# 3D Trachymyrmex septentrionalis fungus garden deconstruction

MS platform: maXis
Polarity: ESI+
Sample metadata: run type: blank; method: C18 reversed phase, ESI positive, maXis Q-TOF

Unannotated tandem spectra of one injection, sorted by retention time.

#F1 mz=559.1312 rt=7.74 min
|| ProductMz || abundance ||
|| 219.0357 || 5 ||
|| 223.0691 || 4 ||
|| 225.0391 || 6 ||
|| 226.0601 || 5 ||
|| 285.0087 || 5 ||
|| 313.0111 || 4 ||
|| 324.1330 || 5 ||
|| 373.1234 || 5 ||
|| 376.0955 || 6 ||
|| 559.1309 || 100 ||

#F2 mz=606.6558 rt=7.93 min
|| ProductMz || abundance ||
|| 109.1053 || 5 ||
|| 195.1044 || 4 ||
|| 267.2605 || 5 ||
|| 296.3278 || 9 ||
|| 338.3769 || 5 ||
|| 340.3856 || 9 ||
|| 590.6536 || 4 ||
|| 591.6364 || 4 ||
|| 604.6373 || 4 ||
|| 606.6584 || 100 ||

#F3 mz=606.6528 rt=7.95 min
|| ProductMz || abundance ||
|| 216.9269 || 5 ||
|| 267.2695 || 5 ||
|| 296.3311 || 7 ||
|| 323.3393 || 4 ||
|| 324.3349 || 5 ||
|| 337.0856 || 4 ||
|| 378.8783 || 3 ||
|| 590.6634 || 4 ||
|| 604.6173 || 4 ||
|| 606.6566 || 100 ||

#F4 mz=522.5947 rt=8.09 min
|| ProductMz || abundance ||
|| 101.0757 || 6 ||
|| 195.1836 || 5 ||
|| 270.3118 || 8 ||
|| 272.3010 || 6 ||
|| 285.3274 || 6 ||
|| 296.3325 || 8 ||
|| 447.2857 || 5 ||
|| 506.5705 || 8 ||
|| 520.5726 || 8 ||
|| 522.5941 || 100 ||

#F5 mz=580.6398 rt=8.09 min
|| ProductMz || abundance ||
|| 216.0221 || 7 ||
|| 226.9467 || 7 ||
|| 239.2325 || 11 ||
|| 256.3037 || 7 ||
|| 267.2635 || 8 ||
|| 285.0033 || 8 ||
|| 299.0684 || 7 ||
|| 483.1644 || 8 ||
|| 578.6315 || 100 ||
|| 580.6348 || 69 ||

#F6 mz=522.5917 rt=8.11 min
|| ProductMz || abundance ||
|| 169.1611 || 5 ||
|| 268.2993 || 14 ||
|| 269.2982 || 6 ||
|| 270.1953 || 5 ||
|| 270.3127 || 11 ||
|| 296.3336 || 8 ||
|| 305.1656 || 5 ||
|| 506.5634 || 9 ||
|| 520.5838 || 6 ||
|| 522.5897 || 100 ||

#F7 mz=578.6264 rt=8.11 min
|| ProductMz || abundance ||
|| 206.0918 || 6 ||
|| 267.2592 || 6 ||
|| 268.2595 || 6 ||
|| 284.3328 || 7 ||
|| 296.3327 || 8 ||
|| 323.3349 || 8 ||
|| 391.2446 || 6 ||
|| 562.6292 || 8 ||
|| 576.6337 || 18 ||
|| 578.6254 || 100 ||

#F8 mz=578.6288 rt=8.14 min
|| ProductMz || abundance ||
|| 268.3043 || 8 ||
|| 270.3132 || 23 ||
|| 295.3005 || 12 ||
|| 323.3260 || 8 ||
|| 324.3650 || 9 ||
|| 326.3813 || 11 ||
|| 474.3506 || 7 ||
|| 536.2396 || 7 ||
|| 576.6318 || 23 ||
|| 578.6245 || 100 ||

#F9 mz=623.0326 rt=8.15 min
|| ProductMz || abundance ||
|| 331.9543 || 15 ||
|| 393.9719 || 26 ||
|| 413.9772 || 15 ||
|| 415.9717 || 14 ||
|| 455.9867 || 21 ||
|| 475.9953 || 24 ||
|| 477.9900 || 38 ||
|| 540.0063 || 100 ||
|| 558.0166 || 33 ||
|| 623.0334 || 87 ||

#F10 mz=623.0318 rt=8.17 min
|| ProductMz || abundance ||
|| 331.9528 || 14 ||
|| 393.9683 || 26 ||
|| 413.9768 || 16 ||
|| 415.9710 || 15 ||
|| 455.9846 || 25 ||
|| 475.9926 || 27 ||
|| 477.9885 || 39 ||
|| 540.0046 || 100 ||
|| 558.0146 || 40 ||
|| 623.0323 || 98 ||

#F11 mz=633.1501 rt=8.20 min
|| ProductMz || abundance ||
|| 223.0611 || 4 ||
|| 225.0482 || 5 ||
|| 287.0083 || 3 ||
|| 299.0627 || 3 ||
|| 301.0587 || 5 ||
|| 355.0715 || 4 ||
|| 356.0698 || 5 ||
|| 357.0668 || 10 ||
|| 361.0257 || 3 ||
|| 633.1481 || 100 ||

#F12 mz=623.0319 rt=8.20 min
|| ProductMz || abundance ||
|| 393.9702 || 18 ||
|| 413.9768 || 16 ||
|| 415.9727 || 13 ||
|| 455.9857 || 20 ||
|| 475.9938 || 20 ||
|| 477.9877 || 39 ||
|| 540.0056 || 100 ||
|| 541.0086 || 11 ||
|| 558.0159 || 29 ||
|| 623.0320 || 88 ||

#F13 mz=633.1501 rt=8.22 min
|| ProductMz || abundance ||
|| 223.0620 || 8 ||
|| 225.0476 || 8 ||
|| 227.0392 || 11 ||
|| 287.0081 || 9 ||
|| 299.0640 || 9 ||
|| 301.0606 || 7 ||
|| 355.0709 || 9 ||
|| 356.0709 || 9 ||
|| 357.0688 || 13 ||
|| 633.1515 || 100 ||

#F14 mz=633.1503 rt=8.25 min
|| ProductMz || abundance ||
|| 224.0628 || 11 ||
|| 225.0657 || 16 ||
|| 285.0132 || 9 ||
|| 286.0120 || 8 ||
|| 299.0476 || 9 ||
|| 300.0645 || 11 ||
|| 326.3958 || 8 ||
|| 357.0656 || 10 ||
|| 373.1180 || 8 ||
|| 633.1467 || 100 ||

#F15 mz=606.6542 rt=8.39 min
|| ProductMz || abundance ||
|| 267.2695 || 3 ||
|| 296.3365 || 3 ||
|| 300.3189 || 3 ||
|| 323.3297 || 3 ||
|| 324.3396 || 3 ||
|| 326.3712 || 3 ||
|| 414.2672 || 3 ||
|| 590.6750 || 4 ||
|| 604.6274 || 4 ||
|| 606.6547 || 100 ||

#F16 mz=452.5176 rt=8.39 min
|| ProductMz || abundance ||
|| 171.0051 || 4 ||
|| 189.0141 || 11 ||
|| 200.2401 || 4 ||
|| 284.3246 || 3 ||
|| 301.1407 || 17 ||
|| 319.1457 || 3 ||
|| 340.3903 || 4 ||
|| 413.2667 || 53 ||
|| 414.2657 || 10 ||
|| 452.5200 || 100 ||

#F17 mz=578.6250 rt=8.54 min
|| ProductMz || abundance ||
|| 162.9071 || 27 ||
|| 267.2681 || 52 ||
|| 270.3147 || 26 ||
|| 284.2980 || 27 ||
|| 295.2997 || 34 ||
|| 323.3330 || 27 ||
|| 324.3633 || 29 ||
|| 326.3833 || 85 ||
|| 327.3744 || 24 ||
|| 576.6485 || 100 ||

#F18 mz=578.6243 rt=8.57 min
|| ProductMz || abundance ||
|| 184.8850 || 7 ||
|| 268.2937 || 6 ||
|| 284.3305 || 9 ||
|| 295.2991 || 6 ||
|| 296.3382 || 8 ||
|| 297.3388 || 7 ||
|| 326.3736 || 7 ||
|| 562.6191 || 6 ||
|| 576.6373 || 24 ||
|| 578.6233 || 100 ||

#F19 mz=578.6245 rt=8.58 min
|| ProductMz || abundance ||
|| 239.2400 || 7 ||
|| 267.2686 || 10 ||
|| 270.3144 || 15 ||
|| 284.3291 || 9 ||
|| 295.2961 || 12 ||
|| 298.3535 || 7 ||
|| 326.3763 || 9 ||
|| 327.3671 || 6 ||
|| 576.6354 || 14 ||
|| 578.6330 || 100 ||

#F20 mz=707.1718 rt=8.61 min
|| ProductMz || abundance ||
|| 223.0656 || 3 ||
|| 225.0486 || 3 ||
|| 299.0598 || 5 ||
|| 301.0612 || 4 ||
|| 355.0683 || 7 ||
|| 356.0687 || 5 ||
|| 357.0686 || 7 ||
|| 359.0286 || 3 ||
|| 361.0266 || 4 ||
|| 707.1695 || 100 ||

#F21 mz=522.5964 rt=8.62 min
|| ProductMz || abundance ||
|| 239.2397 || 3 ||
|| 268.2990 || 18 ||
|| 270.3154 || 7 ||
|| 284.3364 || 4 ||
|| 296.3275 || 20 ||
|| 297.3349 || 4 ||
|| 328.3583 || 4 ||
|| 506.5652 || 4 ||
|| 520.5858 || 9 ||
|| 522.5944 || 100 ||

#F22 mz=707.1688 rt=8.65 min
|| ProductMz || abundance ||
|| 223.0648 || 6 ||
|| 299.0636 || 6 ||
|| 300.0612 || 5 ||
|| 301.0612 || 5 ||
|| 355.0667 || 7 ||
|| 356.0728 || 5 ||
|| 357.0693 || 10 ||
|| 359.0334 || 4 ||
|| 361.0223 || 6 ||
|| 707.1702 || 100 ||

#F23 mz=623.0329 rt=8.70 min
|| ProductMz || abundance ||
|| 393.9703 || 22 ||
|| 413.9766 || 16 ||
|| 415.9739 || 14 ||
|| 455.9894 || 21 ||
|| 475.9922 || 21 ||
|| 477.9895 || 42 ||
|| 540.0063 || 100 ||
|| 558.0163 || 33 ||
|| 620.7049 || 17 ||
|| 623.0331 || 92 ||

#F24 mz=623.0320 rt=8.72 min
|| ProductMz || abundance ||
|| 393.9705 || 20 ||
|| 413.9758 || 15 ||
|| 415.9720 || 16 ||
|| 455.9869 || 22 ||
|| 475.9924 || 25 ||
|| 477.9892 || 39 ||
|| 540.0068 || 100 ||
|| 558.0172 || 31 ||
|| 620.7060 || 16 ||
|| 623.0325 || 82 ||

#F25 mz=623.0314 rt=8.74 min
|| ProductMz || abundance ||
|| 393.9700 || 23 ||
|| 413.9751 || 13 ||
|| 415.9703 || 16 ||
|| 455.9871 || 21 ||
|| 475.9951 || 23 ||
|| 477.9891 || 37 ||
|| 540.0051 || 100 ||
|| 558.0175 || 33 ||
|| 620.7051 || 17 ||
|| 623.0323 || 85 ||

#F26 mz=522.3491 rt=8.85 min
|| ProductMz || abundance ||
|| 223.0628 || 14 ||
|| 253.0493 || 23 ||
|| 254.0529 || 15 ||
|| 268.2992 || 43 ||
|| 270.3190 || 43 ||
|| 282.2776 || 14 ||
|| 309.0999 || 15 ||
|| 310.1058 || 22 ||
|| 328.3590 || 13 ||
|| 520.5842 || 100 ||

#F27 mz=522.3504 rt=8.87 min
|| ProductMz || abundance ||
|| 179.1526 || 26 ||
|| 212.2414 || 26 ||
|| 268.2958 || 94 ||
|| 269.3098 || 27 ||
|| 270.3137 || 29 ||
|| 296.3344 || 100 ||
|| 299.0590 || 29 ||
|| 366.1727 || 34 ||
|| 506.5576 || 30 ||
|| 520.5819 || 74 ||

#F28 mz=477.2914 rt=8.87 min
|| ProductMz || abundance ||
|| 133.0997 || 7 ||
|| 147.1197 || 14 ||
|| 253.0433 || 100 ||
|| 254.0395 || 11 ||
|| 271.0462 || 9 ||
|| 284.3280 || 7 ||
|| 309.1051 || 46 ||
|| 310.1043 || 14 ||
|| 365.1669 || 34 ||
|| 475.3004 || 9 ||

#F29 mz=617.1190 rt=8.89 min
|| ProductMz || abundance ||
|| 223.0657 || 10 ||
|| 225.0524 || 8 ||
|| 227.0329 || 7 ||
|| 300.0515 || 7 ||
|| 301.0589 || 8 ||
|| 477.9892 || 7 ||
|| 540.0089 || 9 ||
|| 558.0266 || 8 ||
|| 615.5305 || 7 ||
|| 617.1187 || 100 ||

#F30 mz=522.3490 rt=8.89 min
|| ProductMz || abundance ||
|| 190.9037 || 52 ||
|| 239.2377 || 26 ||
|| 268.2975 || 88 ||
|| 270.3107 || 67 ||
|| 282.3106 || 26 ||
|| 296.3271 || 31 ||
|| 519.4952 || 23 ||
|| 520.5068 || 24 ||
|| 520.5463 || 26 ||
|| 520.5875 || 100 ||

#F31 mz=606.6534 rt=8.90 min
|| ProductMz || abundance ||
|| 267.2698 || 7 ||
|| 270.3176 || 2 ||
|| 284.3247 || 3 ||
|| 296.3356 || 9 ||
|| 323.3290 || 3 ||
|| 352.3879 || 4 ||
|| 590.6484 || 5 ||
|| 604.6344 || 4 ||
|| 604.6616 || 5 ||
|| 606.6551 || 100 ||

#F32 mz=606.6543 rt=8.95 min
|| ProductMz || abundance ||
|| 267.2663 || 4 ||
|| 296.3347 || 5 ||
|| 298.3075 || 3 ||
|| 323.3310 || 5 ||
|| 324.3335 || 2 ||
|| 326.3730 || 3 ||
|| 352.3881 || 3 ||
|| 590.6490 || 3 ||
|| 604.6340 || 4 ||
|| 606.6547 || 100 ||

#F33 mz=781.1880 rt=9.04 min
|| ProductMz || abundance ||
|| 184.0731 || 20 ||
|| 207.9953 || 9 ||
|| 223.0635 || 12 ||
|| 299.0660 || 11 ||
|| 301.0622 || 11 ||
|| 355.0662 || 11 ||
|| 356.0685 || 16 ||
|| 357.0681 || 10 ||
|| 359.0260 || 8 ||
|| 781.1879 || 100 ||

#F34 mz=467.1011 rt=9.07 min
|| ProductMz || abundance ||
|| 147.1244 || 2 ||
|| 212.2427 || 3 ||
|| 225.0469 || 3 ||
|| 243.2938 || 2 ||
|| 310.2925 || 2 ||
|| 338.3727 || 3 ||
|| 356.3897 || 6 ||
|| 361.0250 || 2 ||
|| 464.5099 || 2 ||
|| 467.1021 || 100 ||

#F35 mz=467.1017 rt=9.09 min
|| ProductMz || abundance ||
|| 176.0680 || 4 ||
|| 189.0184 || 4 ||
|| 203.0715 || 4 ||
|| 214.0970 || 4 ||
|| 282.3315 || 4 ||
|| 319.2741 || 4 ||
|| 329.1671 || 7 ||
|| 356.3850 || 24 ||
|| 357.3916 || 4 ||
|| 467.1005 || 100 ||

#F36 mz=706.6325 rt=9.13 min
|| ProductMz || abundance ||
|| 95.0897 || 2 ||
|| 184.0744 || 3 ||
|| 211.1383 || 2 ||
|| 439.2024 || 2 ||
|| 495.2730 || 4 ||
|| 496.3672 || 2 ||
|| 551.3240 || 4 ||
|| 607.3824 || 2 ||
|| 663.4639 || 3 ||
|| 706.6325 || 100 ||

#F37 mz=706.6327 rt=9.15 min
|| ProductMz || abundance ||
|| 184.0722 || 2 ||
|| 299.0641 || 3 ||
|| 355.0730 || 5 ||
|| 359.0322 || 2 ||
|| 495.2625 || 3 ||
|| 551.3292 || 3 ||
|| 552.3318 || 2 ||
|| 607.3943 || 3 ||
|| 663.4453 || 2 ||
|| 706.6328 || 100 ||

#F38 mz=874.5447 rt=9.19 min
|| ProductMz || abundance ||
|| 174.9965 || 3 ||
|| 184.0734 || 19 ||
|| 267.2082 || 3 ||
|| 503.2545 || 4 ||
|| 706.6344 || 100 ||
|| 707.5638 || 6 ||
|| 707.6326 || 59 ||
|| 708.6417 || 14 ||
|| 871.9288 || 3 ||
|| 872.1902 || 3 ||

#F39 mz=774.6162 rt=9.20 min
|| ProductMz || abundance ||
|| 167.0577 || 8 ||
|| 223.0638 || 5 ||
|| 299.0578 || 5 ||
|| 355.0630 || 4 ||
|| 359.0278 || 4 ||
|| 415.0398 || 3 ||
|| 418.9901 || 5 ||
|| 706.6283 || 100 ||
|| 707.6352 || 32 ||
|| 708.6404 || 12 ||

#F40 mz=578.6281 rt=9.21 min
|| ProductMz || abundance ||
|| 270.3155 || 11 ||
|| 277.2034 || 7 ||
|| 282.2760 || 9 ||
|| 295.2976 || 7 ||
|| 296.3331 || 7 ||
|| 324.3618 || 12 ||
|| 352.3984 || 9 ||
|| 562.6230 || 7 ||
|| 576.6537 || 14 ||
|| 578.6299 || 100 ||

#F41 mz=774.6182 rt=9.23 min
|| ProductMz || abundance ||
|| 299.0685 || 4 ||
|| 300.0599 || 5 ||
|| 355.0680 || 5 ||
|| 359.0338 || 5 ||
|| 706.5524 || 8 ||
|| 706.6332 || 100 ||
|| 707.5435 || 5 ||
|| 707.6389 || 59 ||
|| 708.6445 || 10 ||
|| 728.6154 || 6 ||

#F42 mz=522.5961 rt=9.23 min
|| ProductMz || abundance ||
|| 239.2397 || 11 ||
|| 267.2588 || 5 ||
|| 268.3003 || 13 ||
|| 269.3033 || 4 ||
|| 270.3130 || 6 ||
|| 296.3295 || 11 ||
|| 328.3589 || 6 ||
|| 506.5750 || 4 ||
|| 520.5823 || 8 ||
|| 522.5945 || 100 ||

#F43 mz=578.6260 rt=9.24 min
|| ProductMz || abundance ||
|| 270.3107 || 96 ||
|| 295.3013 || 45 ||
|| 296.2548 || 70 ||
|| 300.3250 || 100 ||
|| 310.3098 || 39 ||
|| 324.3628 || 42 ||
|| 326.3699 || 53 ||
|| 352.4018 || 39 ||
|| 575.4125 || 37 ||
|| 576.6425 || 100 ||

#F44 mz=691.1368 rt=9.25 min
|| ProductMz || abundance ||
|| 223.0634 || 8 ||
|| 225.0462 || 6 ||
|| 287.0081 || 3 ||
|| 299.0614 || 9 ||
|| 300.0637 || 8 ||
|| 301.0570 || 10 ||
|| 355.0660 || 6 ||
|| 356.0704 || 4 ||
|| 357.0656 || 7 ||
|| 691.1372 || 100 ||

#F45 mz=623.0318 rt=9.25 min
|| ProductMz || abundance ||
|| 393.9712 || 27 ||
|| 413.9768 || 19 ||
|| 415.9716 || 16 ||
|| 455.9866 || 23 ||
|| 475.9930 || 31 ||
|| 477.9915 || 40 ||
|| 540.0063 || 100 ||
|| 558.0140 || 35 ||
|| 620.7057 || 36 ||
|| 623.0316 || 100 ||

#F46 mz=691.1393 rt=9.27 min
|| ProductMz || abundance ||
|| 223.0619 || 6 ||
|| 224.0669 || 6 ||
|| 225.0596 || 10 ||
|| 299.0573 || 11 ||
|| 300.0632 || 11 ||
|| 301.0580 || 7 ||
|| 356.0707 || 8 ||
|| 431.0948 || 7 ||
|| 689.5215 || 6 ||
|| 691.1392 || 100 ||

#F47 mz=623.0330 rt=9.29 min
|| ProductMz || abundance ||
|| 331.9541 || 14 ||
|| 393.9715 || 20 ||
|| 415.9757 || 15 ||
|| 455.9865 || 17 ||
|| 475.9951 || 23 ||
|| 477.9891 || 42 ||
|| 540.0068 || 100 ||
|| 558.0152 || 31 ||
|| 620.7056 || 30 ||
|| 623.0306 || 93 ||

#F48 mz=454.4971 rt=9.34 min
|| ProductMz || abundance ||
|| 282.3149 || 7 ||
|| 300.3248 || 100 ||
|| 301.3288 || 20 ||
|| 452.5181 || 13 ||

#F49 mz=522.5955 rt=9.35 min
|| ProductMz || abundance ||
|| 113.0613 || 4 ||
|| 263.1339 || 4 ||
|| 268.2962 || 24 ||
|| 282.3156 || 5 ||
|| 284.3263 || 4 ||
|| 296.3246 || 15 ||
|| 297.3297 || 6 ||
|| 383.1361 || 4 ||
|| 520.5814 || 11 ||
|| 522.5920 || 100 ||

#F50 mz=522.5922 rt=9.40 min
|| ProductMz || abundance ||
|| 239.2409 || 7 ||
|| 268.3002 || 15 ||
|| 269.3000 || 7 ||
|| 272.2926 || 8 ||
|| 284.3355 || 9 ||
|| 296.3275 || 17 ||
|| 328.3559 || 11 ||
|| 506.5775 || 8 ||
|| 520.5798 || 16 ||
|| 522.5921 || 100 ||

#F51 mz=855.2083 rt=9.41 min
|| ProductMz || abundance ||
|| 223.0637 || 4 ||
|| 299.0626 || 8 ||
|| 300.0618 || 5 ||
|| 355.0702 || 16 ||
|| 356.0697 || 10 ||
|| 357.0676 || 12 ||
|| 359.0291 || 5 ||
|| 360.0291 || 5 ||
|| 361.0277 || 5 ||
|| 855.2078 || 100 ||

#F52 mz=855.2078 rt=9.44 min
|| ProductMz || abundance ||
|| 299.0614 || 15 ||
|| 300.0610 || 10 ||
|| 301.0585 || 10 ||
|| 355.0709 || 27 ||
|| 356.0697 || 18 ||
|| 357.0677 || 22 ||
|| 359.0279 || 12 ||
|| 360.0324 || 12 ||
|| 371.0999 || 9 ||
|| 855.2083 || 100 ||

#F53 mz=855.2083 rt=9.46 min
|| ProductMz || abundance ||
|| 283.0181 || 21 ||
|| 285.0100 || 14 ||
|| 299.0610 || 20 ||
|| 355.0685 || 30 ||
|| 356.0657 || 18 ||
|| 357.0675 || 18 ||
|| 360.0240 || 10 ||
|| 361.0260 || 11 ||
|| 372.1030 || 11 ||
|| 855.2102 || 100 ||

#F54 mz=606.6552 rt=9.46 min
|| ProductMz || abundance ||
|| 267.2681 || 6 ||
|| 295.2941 || 2 ||
|| 296.3327 || 6 ||
|| 323.3333 || 11 ||
|| 340.3889 || 4 ||
|| 352.3935 || 7 ||
|| 590.6459 || 8 ||
|| 604.6268 || 3 ||
|| 604.6702 || 4 ||
|| 606.6534 || 100 ||

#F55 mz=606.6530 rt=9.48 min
|| ProductMz || abundance ||
|| 268.2676 || 3 ||
|| 282.3088 || 4 ||
|| 284.3336 || 3 ||
|| 296.3286 || 7 ||
|| 323.3293 || 4 ||
|| 340.4016 || 3 ||
|| 352.3943 || 11 ||
|| 590.6514 || 5 ||
|| 604.6647 || 4 ||
|| 606.6550 || 100 ||

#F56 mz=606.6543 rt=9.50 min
|| ProductMz || abundance ||
|| 165.1609 || 3 ||
|| 267.2677 || 8 ||
|| 282.3174 || 4 ||
|| 296.3301 || 10 ||
|| 323.3286 || 6 ||
|| 324.3247 || 3 ||
|| 352.3908 || 6 ||
|| 604.5779 || 4 ||
|| 604.6663 || 3 ||
|| 606.6532 || 100 ||

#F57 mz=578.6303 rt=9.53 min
|| ProductMz || abundance ||
|| 239.2329 || 10 ||
|| 268.3004 || 6 ||
|| 270.3178 || 12 ||
|| 284.3317 || 7 ||
|| 296.3318 || 7 ||
|| 299.0677 || 8 ||
|| 300.3273 || 6 ||
|| 326.3799 || 9 ||
|| 576.6384 || 15 ||
|| 578.6291 || 100 ||

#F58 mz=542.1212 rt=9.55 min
|| ProductMz || abundance ||
|| 167.0554 || 2 ||
|| 169.0503 || 1 ||
|| 256.2572 || 1 ||
|| 300.0625 || 2 ||
|| 301.0602 || 3 ||
|| 302.0571 || 1 ||
|| 303.0621 || 1 ||
|| 538.6198 || 4 ||
|| 539.6246 || 4 ||
|| 542.1206 || 100 ||

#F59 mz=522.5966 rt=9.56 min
|| ProductMz || abundance ||
|| 167.0540 || 24 ||
|| 225.0391 || 9 ||
|| 268.3033 || 10 ||
|| 283.0338 || 12 ||
|| 296.3307 || 20 ||
|| 299.0622 || 36 ||
|| 300.0648 || 36 ||
|| 301.0588 || 27 ||
|| 345.9772 || 21 ||
|| 522.5945 || 100 ||

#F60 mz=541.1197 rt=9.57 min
|| ProductMz || abundance ||
|| 167.0564 || 3 ||
|| 299.0652 || 2 ||
|| 300.0649 || 2 ||
|| 300.3238 || 1 ||
|| 301.0603 || 4 ||
|| 302.0611 || 2 ||
|| 417.0276 || 1 ||
|| 537.6162 || 10 ||
|| 538.6191 || 22 ||
|| 541.1203 || 100 ||

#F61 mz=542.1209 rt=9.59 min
|| ProductMz || abundance ||
|| 256.2620 || 14 ||
|| 257.2765 || 5 ||
|| 301.0626 || 9 ||
|| 301.3312 || 13 ||
|| 311.2995 || 6 ||
|| 499.2800 || 6 ||
|| 538.6163 || 42 ||
|| 539.6266 || 47 ||
|| 540.5357 || 10 ||
|| 542.1223 || 100 ||

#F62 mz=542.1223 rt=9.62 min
|| ProductMz || abundance ||
|| 256.2606 || 17 ||
|| 283.2571 || 12 ||
|| 283.2729 || 13 ||
|| 285.3345 || 19 ||
|| 300.3285 || 21 ||
|| 499.2736 || 15 ||
|| 538.6128 || 73 ||
|| 539.6197 || 100 ||
|| 540.6138 || 12 ||
|| 542.1207 || 93 ||

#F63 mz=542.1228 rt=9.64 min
|| ProductMz || abundance ||
|| 256.2597 || 15 ||
|| 257.2729 || 9 ||
|| 283.2561 || 10 ||
|| 283.2835 || 14 ||
|| 300.3202 || 33 ||
|| 301.3347 || 9 ||
|| 538.6168 || 54 ||
|| 539.6202 || 100 ||
|| 540.5380 || 14 ||
|| 542.1189 || 44 ||

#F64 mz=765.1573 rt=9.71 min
|| ProductMz || abundance ||
|| 223.0624 || 13 ||
|| 224.0646 || 11 ||
|| 299.0604 || 15 ||
|| 300.0655 || 8 ||
|| 301.0606 || 8 ||
|| 355.0688 || 13 ||
|| 356.0704 || 8 ||
|| 357.0676 || 10 ||
|| 372.1019 || 6 ||
|| 765.1556 || 100 ||

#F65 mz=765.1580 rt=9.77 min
|| ProductMz || abundance ||
|| 165.0897 || 9 ||
|| 184.0812 || 9 ||
|| 223.0630 || 18 ||
|| 225.0489 || 7 ||
|| 268.9825 || 10 ||
|| 299.0621 || 9 ||
|| 355.0641 || 12 ||
|| 356.0709 || 20 ||
|| 357.0700 || 11 ||
|| 765.1608 || 100 ||

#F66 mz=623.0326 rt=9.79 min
|| ProductMz || abundance ||
|| 300.3281 || 15 ||
|| 393.9673 || 24 ||
|| 413.9770 || 20 ||
|| 455.9844 || 27 ||
|| 475.9952 || 20 ||
|| 477.9874 || 43 ||
|| 540.0049 || 100 ||
|| 558.0151 || 35 ||
|| 620.7044 || 66 ||
|| 623.0306 || 74 ||

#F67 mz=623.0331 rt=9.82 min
|| ProductMz || abundance ||
|| 393.9719 || 38 ||
|| 413.9753 || 21 ||
|| 455.9903 || 25 ||
|| 475.9912 || 33 ||
|| 477.9892 || 53 ||
|| 540.0073 || 99 ||
|| 541.0078 || 19 ||
|| 558.0152 || 43 ||
|| 620.7069 || 81 ||
|| 623.0312 || 100 ||

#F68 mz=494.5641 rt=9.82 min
|| ProductMz || abundance ||
|| 152.1440 || 8 ||
|| 170.1894 || 7 ||
|| 300.3225 || 13 ||
|| 326.8300 || 10 ||
|| 336.7896 || 11 ||
|| 338.3739 || 8 ||
|| 370.8141 || 8 ||
|| 427.8076 || 8 ||
|| 492.5485 || 12 ||
|| 494.5703 || 100 ||

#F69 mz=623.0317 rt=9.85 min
|| ProductMz || abundance ||
|| 393.9701 || 21 ||
|| 413.9789 || 15 ||
|| 415.9703 || 23 ||
|| 455.9850 || 21 ||
|| 475.9944 || 45 ||
|| 477.9872 || 48 ||
|| 540.0056 || 97 ||
|| 558.0139 || 42 ||
|| 620.7038 || 95 ||
|| 623.0350 || 100 ||

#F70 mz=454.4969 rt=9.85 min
|| ProductMz || abundance ||
|| 282.3149 || 7 ||
|| 283.3158 || 4 ||
|| 297.2957 || 4 ||
|| 300.3249 || 100 ||
|| 301.3277 || 23 ||
|| 329.3554 || 4 ||
|| 338.3544 || 4 ||
|| 338.3801 || 4 ||
|| 356.3958 || 11 ||
|| 452.5134 || 35 ||

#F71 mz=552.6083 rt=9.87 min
|| ProductMz || abundance ||
|| 111.1204 || 10 ||
|| 267.2662 || 15 ||
|| 284.3324 || 10 ||
|| 296.3296 || 62 ||
|| 297.3307 || 12 ||
|| 356.3894 || 58 ||
|| 357.3888 || 15 ||
|| 534.5928 || 12 ||
|| 550.6198 || 85 ||
|| 552.6053 || 100 ||

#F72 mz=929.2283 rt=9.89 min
|| ProductMz || abundance ||
|| 223.0635 || 27 ||
|| 285.0089 || 31 ||
|| 299.0570 || 23 ||
|| 355.0703 || 42 ||
|| 356.0713 || 34 ||
|| 357.0652 || 39 ||
|| 359.0293 || 17 ||
|| 361.0249 || 19 ||
|| 373.1026 || 18 ||
|| 929.2291 || 100 ||

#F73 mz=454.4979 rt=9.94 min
|| ProductMz || abundance ||
|| 224.8948 || 5 ||
|| 282.3226 || 9 ||
|| 300.3240 || 100 ||
|| 301.3289 || 24 ||
|| 337.8328 || 6 ||
|| 356.3822 || 11 ||
|| 357.3886 || 9 ||
|| 358.3934 || 4 ||
|| 384.4207 || 4 ||
|| 452.5164 || 47 ||

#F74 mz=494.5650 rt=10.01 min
|| ProductMz || abundance ||
|| 128.1024 || 6 ||
|| 139.1116 || 5 ||
|| 254.2769 || 7 ||
|| 270.3262 || 11 ||
|| 282.3141 || 7 ||
|| 309.8061 || 6 ||
|| 354.8130 || 6 ||
|| 452.5237 || 5 ||
|| 492.5389 || 6 ||
|| 494.5629 || 100 ||

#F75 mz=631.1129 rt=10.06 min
|| ProductMz || abundance ||
|| 109.1035 || 8 ||
|| 119.0600 || 6 ||
|| 223.0632 || 6 ||
|| 323.3330 || 7 ||
|| 429.3044 || 6 ||
|| 566.5825 || 6 ||
|| 629.5776 || 6 ||
|| 631.1144 || 100 ||

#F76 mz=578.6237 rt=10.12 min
|| ProductMz || abundance ||
|| 267.2663 || 7 ||
|| 270.3133 || 8 ||
|| 282.3250 || 8 ||
|| 284.3408 || 7 ||
|| 296.3303 || 13 ||
|| 300.3239 || 18 ||
|| 324.3665 || 9 ||
|| 326.3772 || 14 ||
|| 576.6431 || 19 ||
|| 578.6320 || 100 ||

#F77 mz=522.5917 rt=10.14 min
|| ProductMz || abundance ||
|| 95.0921 || 4 ||
|| 268.3010 || 14 ||
|| 270.2852 || 4 ||
|| 270.3091 || 5 ||
|| 284.3335 || 7 ||
|| 296.3372 || 5 ||
|| 300.3207 || 5 ||
|| 328.3607 || 13 ||
|| 520.5826 || 14 ||
|| 522.5936 || 100 ||

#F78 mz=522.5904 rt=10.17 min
|| ProductMz || abundance ||
|| 268.3029 || 14 ||
|| 270.3152 || 7 ||
|| 282.3137 || 6 ||
|| 296.3303 || 7 ||
|| 328.3556 || 10 ||
|| 329.3388 || 4 ||
|| 352.3934 || 4 ||
|| 356.3891 || 5 ||
|| 520.5819 || 10 ||
|| 522.5919 || 100 ||

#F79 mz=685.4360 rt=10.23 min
|| ProductMz || abundance ||
|| 300.2917 || 1 ||
|| 685.4359 || 100 ||

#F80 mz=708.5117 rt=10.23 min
|| ProductMz || abundance ||
|| 439.2024 || 22 ||
|| 495.2664 || 100 ||
|| 496.2683 || 27 ||
|| 551.3281 || 92 ||
|| 552.3322 || 35 ||
|| 607.3910 || 81 ||
|| 608.3937 || 32 ||
|| 609.3978 || 8 ||
|| 663.4527 || 40 ||
|| 664.4590 || 20 ||

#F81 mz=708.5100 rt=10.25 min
|| ProductMz || abundance ||
|| 439.2025 || 21 ||
|| 495.2635 || 100 ||
|| 496.2661 || 30 ||
|| 551.3271 || 94 ||
|| 552.3323 || 29 ||
|| 607.3891 || 65 ||
|| 608.3926 || 32 ||
|| 609.3978 || 6 ||
|| 663.4527 || 33 ||
|| 664.4600 || 17 ||

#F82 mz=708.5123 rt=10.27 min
|| ProductMz || abundance ||
|| 439.2086 || 28 ||
|| 440.2067 || 7 ||
|| 495.2654 || 100 ||
|| 496.2704 || 21 ||
|| 551.3301 || 75 ||
|| 552.3315 || 28 ||
|| 607.3898 || 65 ||
|| 608.3961 || 23 ||
|| 663.4568 || 32 ||
|| 664.4581 || 13 ||

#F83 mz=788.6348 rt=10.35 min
|| ProductMz || abundance ||
|| 124.0906 || 9 ||
|| 125.0793 || 4 ||
|| 226.9535 || 4 ||
|| 437.1894 || 4 ||
|| 619.0552 || 4 ||
|| 720.6461 || 100 ||
|| 721.5896 || 7 ||
|| 721.6506 || 54 ||
|| 722.6467 || 22 ||
|| 743.6273 || 4 ||

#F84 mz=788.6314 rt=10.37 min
|| ProductMz || abundance ||
|| 123.0928 || 3 ||
|| 124.0882 || 4 ||
|| 124.1169 || 3 ||
|| 184.0676 || 4 ||
|| 218.1401 || 4 ||
|| 720.6479 || 100 ||
|| 721.6496 || 59 ||
|| 722.6474 || 16 ||
|| 723.6309 || 6 ||
|| 742.6372 || 11 ||

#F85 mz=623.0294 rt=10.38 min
|| ProductMz || abundance ||
|| 300.3258 || 30 ||
|| 351.9596 || 18 ||
|| 393.9680 || 22 ||
|| 413.9743 || 18 ||
|| 415.9738 || 18 ||
|| 477.9879 || 42 ||
|| 540.0070 || 87 ||
|| 558.0129 || 32 ||
|| 620.7090 || 100 ||
|| 623.0322 || 70 ||

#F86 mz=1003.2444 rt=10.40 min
|| ProductMz || abundance ||
|| 223.0620 || 23 ||
|| 299.0612 || 45 ||
|| 355.0678 || 89 ||
|| 356.0697 || 54 ||
|| 357.0681 || 35 ||
|| 359.0288 || 47 ||
|| 360.0250 || 24 ||
|| 371.0993 || 34 ||
|| 430.0879 || 24 ||
|| 1003.2448 || 100 ||

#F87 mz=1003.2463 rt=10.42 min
|| ProductMz || abundance ||
|| 223.0640 || 22 ||
|| 299.0630 || 38 ||
|| 355.0692 || 92 ||
|| 356.0718 || 47 ||
|| 357.0654 || 49 ||
|| 359.0305 || 40 ||
|| 371.1018 || 46 ||
|| 373.0912 || 22 ||
|| 429.0877 || 32 ||
|| 1003.2456 || 100 ||

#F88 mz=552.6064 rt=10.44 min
|| ProductMz || abundance ||
|| 267.2696 || 20 ||
|| 282.3148 || 11 ||
|| 296.3312 || 82 ||
|| 297.3343 || 16 ||
|| 300.3272 || 11 ||
|| 356.3871 || 64 ||
|| 357.3903 || 19 ||
|| 534.5948 || 14 ||
|| 550.6013 || 94 ||
|| 552.6052 || 100 ||

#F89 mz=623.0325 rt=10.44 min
|| ProductMz || abundance ||
|| 300.3219 || 22 ||
|| 331.9549 || 12 ||
|| 413.9762 || 18 ||
|| 415.9717 || 12 ||
|| 455.9865 || 21 ||
|| 477.9886 || 30 ||
|| 540.0046 || 88 ||
|| 558.0170 || 22 ||
|| 620.7052 || 100 ||
|| 623.0328 || 49 ||

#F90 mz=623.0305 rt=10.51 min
|| ProductMz || abundance ||
|| 300.3226 || 22 ||
|| 331.9505 || 19 ||
|| 393.9703 || 18 ||
|| 455.9895 || 18 ||
|| 475.9949 || 18 ||
|| 477.9891 || 42 ||
|| 540.0068 || 60 ||
|| 558.0143 || 31 ||
|| 620.7041 || 100 ||
|| 623.0309 || 63 ||

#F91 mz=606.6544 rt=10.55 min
|| ProductMz || abundance ||
|| 267.2683 || 15 ||
|| 282.3130 || 7 ||
|| 284.2973 || 12 ||
|| 296.3347 || 10 ||
|| 323.3381 || 11 ||
|| 341.3970 || 4 ||
|| 352.3862 || 7 ||
|| 356.3907 || 5 ||
|| 604.6568 || 6 ||
|| 606.6557 || 100 ||

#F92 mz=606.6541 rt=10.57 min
|| ProductMz || abundance ||
|| 267.2600 || 5 ||
|| 282.3151 || 7 ||
|| 284.3297 || 6 ||
|| 296.3322 || 10 ||
|| 323.3289 || 8 ||
|| 324.3364 || 6 ||
|| 328.3592 || 6 ||
|| 352.3931 || 18 ||
|| 604.6689 || 8 ||
|| 606.6534 || 100 ||

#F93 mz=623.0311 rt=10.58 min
|| ProductMz || abundance ||
|| 289.9410 || 20 ||
|| 300.3254 || 23 ||
|| 393.9756 || 19 ||
|| 415.9645 || 18 ||
|| 455.9889 || 37 ||
|| 477.9867 || 34 ||
|| 540.0057 || 86 ||
|| 558.0176 || 29 ||
|| 620.7057 || 100 ||
|| 623.0289 || 77 ||

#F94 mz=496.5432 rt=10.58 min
|| ProductMz || abundance ||
|| 126.0532 || 7 ||
|| 226.9519 || 7 ||
|| 242.2496 || 8 ||
|| 282.3085 || 18 ||
|| 284.3250 || 20 ||
|| 300.3201 || 17 ||
|| 318.7947 || 10 ||
|| 340.3823 || 10 ||
|| 356.3876 || 15 ||
|| 494.5678 || 100 ||

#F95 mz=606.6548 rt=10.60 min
|| ProductMz || abundance ||
|| 106.9706 || 5 ||
|| 121.0662 || 4 ||
|| 267.2460 || 6 ||
|| 284.2878 || 5 ||
|| 284.3066 || 8 ||
|| 296.3282 || 8 ||
|| 323.3307 || 6 ||
|| 352.3971 || 8 ||
|| 604.6803 || 5 ||
|| 606.6548 || 100 ||

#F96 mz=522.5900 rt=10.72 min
|| ProductMz || abundance ||
|| 239.2333 || 5 ||
|| 268.3055 || 7 ||
|| 270.3171 || 5 ||
|| 282.3167 || 5 ||
|| 296.3305 || 6 ||
|| 328.3600 || 7 ||
|| 352.3576 || 8 ||
|| 370.3671 || 8 ||
|| 520.5922 || 6 ||
|| 522.5936 || 100 ||

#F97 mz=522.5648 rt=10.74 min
|| ProductMz || abundance ||
|| 268.2981 || 10 ||
|| 270.2773 || 9 ||
|| 270.3164 || 10 ||
|| 296.3330 || 9 ||
|| 300.3240 || 10 ||
|| 328.3521 || 17 ||
|| 352.3597 || 13 ||
|| 354.3752 || 10 ||
|| 370.3708 || 9 ||
|| 522.5696 || 100 ||

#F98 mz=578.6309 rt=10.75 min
|| ProductMz || abundance ||
|| 254.2903 || 43 ||
|| 267.2671 || 65 ||
|| 268.2968 || 49 ||
|| 299.3105 || 36 ||
|| 300.3263 || 100 ||
|| 326.3824 || 49 ||
|| 327.3785 || 39 ||
|| 340.3950 || 61 ||
|| 437.1949 || 33 ||
|| 576.6446 || 77 ||

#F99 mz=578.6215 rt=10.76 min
|| ProductMz || abundance ||
|| 142.1598 || 29 ||
|| 226.9533 || 32 ||
|| 256.3044 || 29 ||
|| 270.3195 || 33 ||
|| 282.2807 || 41 ||
|| 282.3201 || 28 ||
|| 284.3299 || 30 ||
|| 300.3227 || 100 ||
|| 338.3726 || 34 ||
|| 576.6350 || 76 ||

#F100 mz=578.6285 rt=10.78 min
|| ProductMz || abundance ||
|| 200.2035 || 10 ||
|| 282.2862 || 9 ||
|| 284.3342 || 13 ||
|| 295.2992 || 20 ||
|| 300.3215 || 24 ||
|| 326.3800 || 15 ||
|| 338.3808 || 10 ||
|| 576.6143 || 15 ||
|| 576.6617 || 21 ||
|| 578.6263 || 100 ||

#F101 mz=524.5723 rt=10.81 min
|| ProductMz || abundance ||
|| 268.3001 || 14 ||
|| 282.3152 || 15 ||
|| 296.3288 || 9 ||
|| 319.0494 || 9 ||
|| 328.3535 || 9 ||
|| 336.3625 || 13 ||
|| 354.3764 || 25 ||
|| 356.3952 || 9 ||
|| 522.5933 || 100 ||
|| 524.5774 || 32 ||

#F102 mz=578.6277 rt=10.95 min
|| ProductMz || abundance ||
|| 239.2433 || 7 ||
|| 256.2675 || 9 ||
|| 270.3175 || 7 ||
|| 282.2805 || 11 ||
|| 284.3330 || 9 ||
|| 300.3253 || 10 ||
|| 326.3933 || 7 ||
|| 356.3943 || 9 ||
|| 576.6420 || 15 ||
|| 578.6287 || 100 ||

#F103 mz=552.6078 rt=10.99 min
|| ProductMz || abundance ||
|| 267.2696 || 24 ||
|| 268.2701 || 12 ||
|| 284.3307 || 9 ||
|| 296.3286 || 56 ||
|| 297.3317 || 16 ||
|| 300.3252 || 11 ||
|| 356.3871 || 60 ||
|| 357.3892 || 20 ||
|| 550.6187 || 85 ||
|| 552.6024 || 100 ||

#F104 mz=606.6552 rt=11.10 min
|| ProductMz || abundance ||
|| 267.2621 || 10 ||
|| 284.2934 || 7 ||
|| 284.3285 || 10 ||
|| 296.3291 || 15 ||
|| 323.3325 || 21 ||
|| 352.3901 || 11 ||
|| 356.3869 || 7 ||
|| 590.6382 || 7 ||
|| 604.6267 || 5 ||
|| 606.6554 || 100 ||

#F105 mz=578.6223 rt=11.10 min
|| ProductMz || abundance ||
|| 226.0502 || 9 ||
|| 263.9859 || 7 ||
|| 282.3118 || 8 ||
|| 295.2971 || 8 ||
|| 300.3224 || 20 ||
|| 323.3231 || 7 ||
|| 326.3721 || 11 ||
|| 576.6072 || 8 ||
|| 576.6484 || 18 ||
|| 578.6252 || 100 ||

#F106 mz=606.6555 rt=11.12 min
|| ProductMz || abundance ||
|| 109.1047 || 5 ||
|| 282.3126 || 5 ||
|| 284.3277 || 7 ||
|| 296.3340 || 14 ||
|| 324.3393 || 4 ||
|| 352.3873 || 7 ||
|| 370.3623 || 7 ||
|| 590.6664 || 7 ||
|| 604.6335 || 14 ||
|| 606.6536 || 100 ||

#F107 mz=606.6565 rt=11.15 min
|| ProductMz || abundance ||
|| 247.1124 || 4 ||
|| 267.2698 || 9 ||
|| 282.3186 || 7 ||
|| 284.2861 || 5 ||
|| 284.3274 || 4 ||
|| 296.3346 || 6 ||
|| 312.3658 || 4 ||
|| 323.3263 || 9 ||
|| 604.6748 || 4 ||
|| 606.6548 || 100 ||

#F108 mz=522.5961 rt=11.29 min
|| ProductMz || abundance ||
|| 239.2357 || 9 ||
|| 267.2621 || 3 ||
|| 268.3018 || 4 ||
|| 270.3166 || 5 ||
|| 272.2833 || 3 ||
|| 283.3041 || 4 ||
|| 323.3288 || 5 ||
|| 328.3548 || 10 ||
|| 520.5800 || 5 ||
|| 522.5948 || 100 ||

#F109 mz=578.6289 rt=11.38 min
|| ProductMz || abundance ||
|| 148.0371 || 8 ||
|| 270.3220 || 7 ||
|| 282.3246 || 11 ||
|| 300.3256 || 16 ||
|| 323.3268 || 17 ||
|| 324.3596 || 9 ||
|| 326.3803 || 8 ||
|| 339.3781 || 7 ||
|| 576.6370 || 19 ||
|| 578.6259 || 100 ||

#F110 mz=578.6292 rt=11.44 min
|| ProductMz || abundance ||
|| 267.2666 || 9 ||
|| 270.3148 || 10 ||
|| 282.3211 || 10 ||
|| 284.3325 || 11 ||
|| 296.3325 || 15 ||
|| 300.3304 || 12 ||
|| 338.3762 || 14 ||
|| 576.5905 || 11 ||
|| 576.6382 || 19 ||
|| 578.6259 || 100 ||

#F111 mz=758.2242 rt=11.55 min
|| ProductMz || abundance ||
|| 167.0559 || 39 ||
|| 225.0441 || 24 ||
|| 239.0955 || 43 ||
|| 299.0620 || 100 ||
|| 300.0631 || 22 ||
|| 355.0706 || 28 ||
|| 359.0259 || 55 ||
|| 360.0307 || 20 ||
|| 415.0361 || 27 ||
|| 429.0872 || 19 ||

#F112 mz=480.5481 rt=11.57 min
|| ProductMz || abundance ||
|| 118.1269 || 3 ||
|| 193.0878 || 4 ||
|| 224.0953 || 3 ||
|| 256.2942 || 3 ||
|| 328.3593 || 4 ||
|| 339.3889 || 3 ||
|| 356.3530 || 3 ||
|| 356.3869 || 23 ||
|| 357.3960 || 6 ||
|| 480.5469 || 100 ||

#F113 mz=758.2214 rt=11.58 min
|| ProductMz || abundance ||
|| 149.0455 || 12 ||
|| 167.0562 || 55 ||
|| 225.0440 || 27 ||
|| 239.0961 || 53 ||
|| 299.0608 || 100 ||
|| 300.0635 || 28 ||
|| 355.0677 || 28 ||
|| 359.0277 || 49 ||
|| 415.0381 || 20 ||
|| 429.0911 || 16 ||

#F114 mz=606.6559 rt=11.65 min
|| ProductMz || abundance ||
|| 205.0404 || 4 ||
|| 267.2630 || 10 ||
|| 284.2864 || 3 ||
|| 284.3342 || 3 ||
|| 323.3287 || 4 ||
|| 340.3866 || 4 ||
|| 354.3676 || 5 ||
|| 604.6420 || 6 ||
|| 604.6859 || 3 ||
|| 606.6544 || 100 ||

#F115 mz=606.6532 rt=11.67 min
|| ProductMz || abundance ||
|| 267.2692 || 10 ||
|| 268.2748 || 5 ||
|| 282.3128 || 4 ||
|| 296.3265 || 4 ||
|| 298.3098 || 4 ||
|| 323.3311 || 15 ||
|| 328.3665 || 4 ||
|| 354.3680 || 4 ||
|| 604.6403 || 5 ||
|| 606.6542 || 100 ||

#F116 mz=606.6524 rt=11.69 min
|| ProductMz || abundance ||
|| 267.2639 || 5 ||
|| 283.3193 || 4 ||
|| 296.3311 || 4 ||
|| 297.3391 || 3 ||
|| 323.3241 || 7 ||
|| 328.3589 || 7 ||
|| 352.3930 || 5 ||
|| 590.6618 || 4 ||
|| 604.6405 || 7 ||
|| 606.6558 || 100 ||

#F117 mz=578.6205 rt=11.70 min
|| ProductMz || abundance ||
|| 111.0858 || 7 ||
|| 268.2923 || 14 ||
|| 270.2812 || 7 ||
|| 296.3051 || 9 ||
|| 300.3333 || 15 ||
|| 309.3349 || 7 ||
|| 338.3861 || 8 ||
|| 340.4043 || 7 ||
|| 576.6266 || 9 ||
|| 578.6253 || 100 ||

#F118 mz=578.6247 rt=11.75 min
|| ProductMz || abundance ||
|| 137.1276 || 7 ||
|| 267.2738 || 15 ||
|| 271.3064 || 6 ||
|| 296.3007 || 8 ||
|| 300.3273 || 7 ||
|| 324.3597 || 9 ||
|| 352.3872 || 7 ||
|| 576.3726 || 6 ||
|| 576.6427 || 12 ||
|| 578.6243 || 100 ||
